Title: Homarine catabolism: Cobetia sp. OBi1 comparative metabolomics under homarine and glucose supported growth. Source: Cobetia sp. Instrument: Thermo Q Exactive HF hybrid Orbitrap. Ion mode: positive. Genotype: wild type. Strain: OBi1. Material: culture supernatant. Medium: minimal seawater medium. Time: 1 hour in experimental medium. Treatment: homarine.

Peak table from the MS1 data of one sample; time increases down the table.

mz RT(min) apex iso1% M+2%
398.995 4.42 2.2e4 - -
383.400 4.44 1.0e5 - -
127.051 4.44 9.1e4 - -
286.160 4.44 8.1e4 - -
257.153 4.44 7.1e4 - -
302.306 4.44 3.1e4 - -
196.091 4.44 3.1e4 - -
405.136 4.44 2.8e4 - -
145.986 4.44 2.2e4 - -
95.019 4.44 2.2e4 - -
285.168 4.45 1.7e5 - -
312.041 4.45 3.4e4 - -
323.057 4.45 3.2e4 - -
186.067 4.45 3.1e4 - -
158.097 4.45 2.5e4 - -
172.076 4.45 2.4e4 - -
86.097 4.47 5.4e4 - -
493.349 4.47 3.5e4 - -
166.050 4.47 3.5e4 - -
275.118 4.47 2.9e4 - -
191.111 4.47 2.6e4 - -
155.155 4.47 2.5e4 - -
85.052 4.47 2.2e4 - -
144.081 4.47 2.1e4 - -
428.277 4.47 2.0e4 - -
113.059 4.48 1.3e5 - -
283.070 4.48 1.2e5 - -
212.074 4.48 5.6e4 - -
140.107 4.48 3.6e4 - -
343.155 4.48 3.2e4 - -
151.097 4.48 3.1e4 - -
251.103 4.48 2.2e4 - -
140.011 4.50 3.0e4 - -
134.072 4.50 2.8e4 - -
121.029 4.50 2.6e4 - -
128.107 4.51 3.8e4 - -
180.982 4.51 2.4e4 - -
211.108 4.51 2.4e4 - -
258.280 4.51 2.0e4 - -
99.056 4.53 1.5e5 - -
